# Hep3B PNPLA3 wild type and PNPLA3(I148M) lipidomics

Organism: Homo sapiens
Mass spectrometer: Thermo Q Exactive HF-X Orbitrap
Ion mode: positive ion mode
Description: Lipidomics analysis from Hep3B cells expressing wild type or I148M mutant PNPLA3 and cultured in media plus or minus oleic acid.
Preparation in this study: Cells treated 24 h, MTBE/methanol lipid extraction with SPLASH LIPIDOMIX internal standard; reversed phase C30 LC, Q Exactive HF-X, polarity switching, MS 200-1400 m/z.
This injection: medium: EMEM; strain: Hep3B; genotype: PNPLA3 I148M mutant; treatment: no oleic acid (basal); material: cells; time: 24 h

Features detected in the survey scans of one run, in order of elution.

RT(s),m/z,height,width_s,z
1322,383.330,1.4e6,7,-
1322,452.394,7.9e5,32,-
1322,233.973,6.2e5,6,-
1322,233.722,6.2e5,9,-
1322,985.895,7.0e6,4,-
1322,990.905,6.6e6,8,1
1322,703.626,6.4e6,225,-
1322,955.808,4.8e6,10,1
1322,666.658,1.8e6,187,-
1322,777.652,1.7e6,4,-
1322,1437.311,1.6e6,4,1
1322,605.549,1.6e6,5,1
1322,628.499,9.1e5,193,-
1322,746.563,7.8e5,180,-
1322,760.696,7.7e5,12,-
1323,657.593,3.2e6,187,-
1323,1716.561,2.4e6,5,1
1323,668.617,2.0e6,186,-
1323,1689.542,2.0e6,5,1
1323,1050.941,1.7e6,6,1
1323,1715.556,1.4e6,6,-
1325,635.597,6.7e6,6,1
1325,607.566,2.4e6,7,1
1325,689.641,1.8e6,13,-
1325,992.915,1.4e6,7,-
1325,575.503,1.2e6,6,-
1325,713.655,1.0e6,192,-
1325,803.667,6.5e5,4,-
1326,1038.941,6.9e6,12,1
1326,929.792,2.3e6,6,1
1326,1825.711,2.2e6,5,1
1326,579.534,2.1e6,5,1
1326,965.897,2.0e6,6,1
1326,1799.696,1.1e6,3,1
1326,1079.944,6.1e5,8,-
1327,549.487,1.6e6,6,1
1327,760.583,1.1e6,29,1
1327,1022.912,1.0e6,4,1
1327,1021.855,8.2e5,5,1
1327,1891.756,7.6e5,6,1
1327,900.907,6.5e5,5,-
1327,429.373,6.4e5,12,-
1328,1005.884,2.3e6,5,1
1328,663.628,1.7e6,5,1
1328,1024.926,1.4e6,10,-
1328,1056.952,1.1e6,5,1
1328,523.472,9.4e5,5,-
1328,1548.468,8.0e5,4,-
1328,879.818,7.5e5,6,-
1328,1865.738,6.4e5,4,1
1329,1295.234,2.9e6,5,1
1330,979.866,7.4e6,5,1
1330,1030.936,2.9e6,6,1
1330,702.650,2.3e6,193,-
1330,995.840,2.0e6,5,1
1330,1361.280,1.3e6,4,1
1331,902.816,1.9e6,47,1
1331,850.785,1.7e6,22,1
1331,848.771,1.2e6,15,-
1331,874.786,6.2e5,14,-
1332,1026.941,2.6e6,9,1
1332,1004.922,1.9e6,5,1
1332,675.628,1.6e6,7,1
1332,969.825,1.2e6,5,1
1332,1090.973,3.9e6,5,1
1332,953.850,3.6e6,5,1
1332,1025.930,1.0e6,9,-
1332,663.639,7.7e5,14,-
1333,509.475,6.4e5,15,-
1333,786.711,5.9e5,5,-
1334,1064.957,6.9e6,9,1
1334,998.912,1.1e6,5,-
1334,918.884,7.0e5,9,1
1334,824.769,6.9e5,31,-
1335,679.635,1.2e6,12,1
1335,637.624,7.4e5,35,-
1335,367.285,6.9e5,5,-
1335,942.883,6.4e5,5,-
1336,1047.983,5.2e6,5,1
1336,1349.281,4.5e6,5,1
1336,1380.247,3.8e6,5,1
1336,1358.270,2.7e6,5,1
1336,723.678,2.2e6,6,1
1336,243.211,2.0e6,5,-
1336,257.226,1.8e6,5,1
1336,287.273,1.7e6,5,-
1336,259.242,1.5e6,5,-
1336,752.691,1.4e6,5,1
1336,215.179,1.3e6,5,-
1336,247.242,1.0e6,4,-
1336,1005.858,9.9e5,24,-
1336,229.195,9.1e5,5,-
1336,1627.526,8.1e5,5,1
1336,201.164,7.9e5,5,-
1336,313.289,7.5e5,4,-
1336,739.573,6.6e5,26,-
1336,537.506,6.5e5,5,-
1336,217.195,6.3e5,5,-
1336,219.210,6.2e5,5,-
1337,233.226,1.1e6,5,-
1337,760.673,1.0e6,37,-
1337,273.257,9.8e5,5,-
1337,619.601,9.2e5,9,-
1337,203.179,7.7e5,8,-
1337,1396.225,6.2e5,5,1
1338,892.869,3.5e6,6,1
1338,1401.312,2.7e6,7,1
1338,722.681,2.6e6,5,-
1338,1693.575,1.9e6,5,1
1338,747.661,1.1e6,180,-
1338,743.677,7.6e5,31,-
1338,649.612,7.1e5,5,-
1338,403.232,7.0e5,49,-
1339,1019.896,6.9e6,5,1
1339,748.696,4.9e6,5,1
1339,1036.927,4.5e6,4,1
1339,1070.968,2.9e6,4,1
1339,1035.872,1.9e6,5,1
1339,979.904,1.2e6,4,-
1339,1056.985,1.1e6,5,-
1339,927.833,8.4e5,5,-
1339,639.582,8.2e5,128,-
1340,715.660,4.4e6,6,1
1340,1667.559,2.0e6,4,1
1340,999.096,7.4e5,10,-
1340,1038.940,7.5e6,8,1
1340,1009.856,6.3e6,5,1
1340,1959.820,4.6e6,4,1
1340,577.519,4.5e6,5,1
1340,1986.834,2.2e6,4,-
1340,1031.977,1.8e6,5,-
1340,593.587,1.2e6,5,-
1340,605.549,1.1e6,5,-
1340,512.301,8.8e5,180,-
1340,537.535,8.7e5,39,-
1340,247.234,7.7e5,11,-
1341,1040.954,6.3e6,10,1
1341,866.852,2.1e6,6,1
1341,214.470,1.5e6,9,-
1341,247.227,9.0e5,9,-
1341,725.608,8.2e5,86,-
1341,1747.613,7.5e5,4,-
1341,247.478,6.2e5,10,-
1342,1647.500,1.0e6,5,-
1342,256.263,8.3e5,171,-
1342,779.668,6.6e5,4,-
1343,1427.328,3.5e6,5,1
1343,1641.542,2.2e6,6,1
1343,383.367,2.2e6,7,1
1343,526.431,1.7e6,225,-
1343,1363.295,1.5e6,6,1
1343,661.613,1.1e6,8,1
1343,579.532,1.0e6,10,-
1343,371.315,6.4e5,37,-
1344,670.649,8.1e6,5,1
1344,1306.238,5.4e6,5,1
1344,419.315,3.6e6,154,-
1344,1615.526,2.7e6,7,1
1344,551.503,2.2e6,5,-
1344,1980.842,1.9e6,5,1
1344,243.211,1.6e6,5,-
1344,229.195,8.2e5,5,-
1344,219.650,8.0e5,5,-
1344,1453.343,7.8e5,6,1
1344,247.242,7.6e5,4,-
1344,273.257,7.0e5,4,-
1345,800.727,4.3e6,5,1
1345,1328.218,3.0e6,6,1
1345,391.284,1.3e6,39,1
1345,214.472,1.1e6,9,-
1345,1021.962,7.9e5,4,-
1346,724.604,2.9e6,124,-
1346,725.687,2.4e6,46,-
1346,603.534,2.2e6,5,1
1346,338.341,1.5e6,48,-
1346,998.079,1.2e6,6,-
1347,1012.926,5.1e6,5,1
1347,584.473,1.0e6,109,-
1347,1620.478,9.9e5,5,1
1348,689.644,6.8e6,12,1
1348,1933.802,2.7e6,5,1
1348,1093.993,6.6e5,4,-
1348,714.658,6.2e5,24,-
1349,663.628,7.8e6,8,1
1349,577.519,7.1e6,5,1
1349,1907.790,6.8e6,4,1
1349,983.834,4.8e6,4,1
1349,704.630,1.8e6,227,-
1349,1913.746,1.1e6,4,1
1349,240.723,8.4e5,5,-
1349,1006.959,8.2e5,9,-
1349,240.730,8.0e5,7,-
1349,1006.861,7.9e5,21,-
1349,1075.036,7.4e5,6,1
1349,290.269,7.1e5,98,-
1349,240.974,6.4e5,10,-
1349,962.369,6.4e5,7,-
1349,575.503,6.3e5,5,-
1349,665.598,3.9e6,194,1
1349,954.242,2.2e6,6,-
1349,971.701,2.1e6,7,-
1349,1066.972,2.0e6,12,1
1349,955.228,1.5e6,7,-
1349,972.720,1.5e6,6,1
1349,707.605,1.4e6,19,1
1349,717.612,1.1e6,153,-
1349,702.538,8.9e5,171,1
1350,1881.772,2.9e6,4,1
1350,672.525,7.8e5,179,-
1350,352.246,7.8e5,191,-
1350,1746.611,7.3e5,5,-
1350,1655.553,6.9e5,4,1
1351,992.921,5.8e6,5,1
1351,551.503,3.5e6,4,1
1351,384.326,1.0e6,191,-
1351,938.009,9.4e5,4,-
1351,1629.545,8.7e5,4,1
1351,549.487,6.7e5,6,-
1351,710.681,6.5e5,12,-
1351,906.885,6.4e5,5,1
1352,957.825,3.7e6,5,1
1352,1855.756,1.9e6,4,1
1352,937.987,9.6e5,4,-
1352,211.133,8.5e5,158,-
1352,214.468,7.7e5,9,-
1352,802.735,6.8e5,4,-
1352,1078.974,6.3e5,3,-
1353,826.743,4.1e6,5,1
1353,936.784,1.0e6,5,1
1354,1007.898,2.4e6,11,1
1354,1058.968,8.8e5,12,-
1354,1023.872,6.5e5,11,-
1355,1052.960,7.9e5,8,1
1355,1172.959,7.6e5,4,1
1356,1283.069,1.4e6,5,1
1357,998.895,1.4e6,4,1
1358,947.914,6.6e5,21,-
1359,703.655,1.1e6,44,1
1360,1417.343,7.1e5,5,1
1361,750.712,4.6e6,5,1
1361,1483.390,2.4e6,5,1
1361,1710.608,7.6e5,4,-
1361,760.690,6.9e5,23,-
1361,755.668,6.3e5,5,-
1361,946.915,6.1e5,10,-
1362,981.883,4.1e6,6,1
1362,1032.952,2.0e6,6,1
1362,1047.928,1.4e6,7,1
1362,1069.988,1.4e6,11,1
1362,1263.187,1.3e6,6,1
1362,997.855,1.2e6,6,-
1362,577.518,1.0e6,7,-
1364,920.900,3.9e6,6,1
1364,647.634,8.4e5,6,1
1364,677.643,7.6e5,6,1
1365,955.867,1.7e6,5,1
1365,1092.989,1.4e6,6,1
1365,1006.936,6.0e5,5,1
1365,1658.578,6.9e5,5,1
1365,1723.620,6.6e5,10,1
1367,1212.989,2.8e6,6,1
1367,1414.333,6.3e5,5,1
1367,1066.973,3.4e6,6,1
1367,1436.311,2.4e6,5,1
1367,1076.013,1.1e6,5,1
1367,780.722,7.4e5,5,1
1367,243.211,6.2e5,5,-
1368,894.884,2.8e6,5,1
1368,621.619,1.3e6,7,1
1368,1697.604,8.3e5,5,1
1368,689.643,7.2e5,5,1
1368,579.535,6.2e5,7,1
1369,776.728,2.2e6,5,1
1369,750.712,2.2e6,6,-
1369,1457.375,2.1e6,5,1
1369,1483.389,9.2e5,5,1
1372,1072.983,2.5e6,6,1
1372,986.885,5.9e5,26,-
1373,1021.913,5.9e6,6,1
1373,1037.887,2.0e6,6,1
1373,1040.957,1.3e6,5,1
1373,802.742,1.2e6,6,1
1373,603.534,7.3e5,5,1
1375,1000.124,8.1e5,7,-
1376,1046.967,6.2e6,6,1
1376,717.674,2.1e6,9,1
1376,1963.851,1.9e6,5,1
1376,1056.989,1.4e6,7,1
1376,981.883,1.0e6,6,-
1376,982.872,7.2e5,7,-
1376,828.757,7.1e5,7,1
1377,1011.870,5.3e6,5,1
1377,577.519,2.5e6,6,1
1377,691.660,2.9e6,8,1
1377,1031.976,2.9e6,16,1
1377,760.673,7.7e5,18,-
1377,1937.838,7.4e5,5,1
1377,1671.593,7.2e5,5,1
1378,1379.328,2.9e6,5,1
1378,663.639,9.0e5,143,1
1378,579.534,7.7e5,5,1
1378,214.470,6.2e5,12,-
1378,698.681,6.0e5,4,1
1379,1020.951,3.9e6,5,1
1379,1645.572,9.1e5,4,1
1380,969.882,8.0e6,6,1
1380,986.857,1.6e6,5,1
1380,551.503,1.0e6,6,1
1380,1007.973,8.5e5,7,1
1380,1911.817,8.1e5,4,1
1384,738.712,1.0e6,6,-
1384,1459.391,8.3e5,5,1
1384,739.706,6.9e5,15,-
1385,1030.973,3.5e6,15,-
1387,760.689,6.8e5,14,1
1387,1071.004,3.1e6,8,1
1389,1009.912,7.3e5,8,1
1391,1331.250,2.6e6,6,1
1391,1241.021,8.7e5,6,1
1393,778.744,2.0e6,6,-
1394,948.929,7.9e5,9,1
1394,1539.453,6.9e5,5,1
1395,978.943,7.7e6,6,1
1397,546.285,9.9e5,184,-
1399,1044.989,7.9e6,18,1
1399,922.915,6.3e5,6,1
1400,760.675,9.1e5,40,-
1400,509.475,6.8e5,107,-
1402,1492.370,2.5e6,7,1
1402,1104.045,1.9e6,6,1
1402,313.143,1.4e6,80,-
1402,1470.396,1.3e6,6,1
1402,808.754,1.3e6,7,1
1402,259.242,6.8e5,5,-
1402,779.741,1.8e6,8,1
1402,257.226,1.0e6,6,-
1402,243.211,9.6e5,6,-
1402,420.319,9.2e5,39,-
1402,287.273,7.4e5,6,-
1402,285.242,6.9e5,183,-
1402,735.701,6.8e5,6,1
1402,215.180,6.2e5,7,-
1403,757.684,1.0e6,8,1
1405,1281.052,5.1e6,6,1
1405,1513.438,1.2e6,6,1
1406,1023.929,1.5e6,8,1
1406,778.744,1.3e6,7,-
1412,997.914,2.2e6,6,1
1412,1048.984,1.0e6,6,1
1412,1013.886,8.1e5,6,1
1412,1059.005,6.4e5,16,1
1416,383.367,9.0e5,15,-
1417,1435.390,1.2e6,5,1
1418,369.352,5.5e6,9,1
1418,1099.036,9.7e5,7,1
1419,1475.422,8.6e5,7,1
1421,1032.989,1.1e6,15,1
1421,766.744,9.9e5,6,1
1422,1073.021,1.8e6,16,1
1422,1515.453,7.5e5,5,1
1424,1399.313,1.2e6,7,1
1425,760.689,7.5e5,93,-
1430,1006.973,8.9e5,7,1
1434,1047.005,2.8e6,16,1
1439,1503.453,7.0e5,5,1
1441,1548.434,1.4e6,7,1
1443,780.759,7.7e6,6,1
1443,807.770,7.0e5,8,1
1449,1020.989,2.4e6,8,1
1453,760.675,6.2e5,20,-
1458,902.817,2.5e6,9,1
1458,874.786,8.6e5,4,1
1461,1491.453,6.2e6,6,1
1461,754.743,1.4e6,6,1
1461,1496.405,9.1e5,6,1
1466,1101.051,7.6e5,14,1
1473,271.151,1.7e6,154,-
1473,1075.036,1.2e6,9,1
1487,369.351,1.7e6,8,1
1491,234.097,1.2e6,189,1
1492,985.880,1.8e6,118,1
1497,1049.019,6.0e5,7,1
1499,504.041,7.9e5,8,1
1500,1027.911,9.5e5,168,1
1501,213.087,1.4e6,4,1
1501,217.105,1.1e6,156,-
1502,226.952,5.2e6,5,1
1502,294.939,1.5e6,5,-
1502,362.926,1.3e6,4,-
1502,430.914,1.2e6,4,-
1502,498.901,6.6e5,5,-
1502,215.125,6.2e5,105,-
1503,288.922,1.3e6,5,-
1503,272.944,9.1e5,5,1
1503,220.935,8.6e5,6,-
1503,242.926,8.5e5,5,-
1503,356.909,6.1e5,5,-
1504,230.124,1.6e6,6,1
1504,249.155,8.9e5,6,1
1509,246.101,2.8e6,12,1
1509,205.075,6.5e5,14,1
1511,227.070,4.0e6,15,1
1511,316.002,7.1e5,15,1
1514,760.585,3.3e6,4,1
1514,732.553,1.6e6,4,1
1514,786.600,1.0e6,4,1
1514,758.569,8.7e5,4,1
1514,734.568,7.5e5,4,1
1517,208.039,1.9e6,25,-
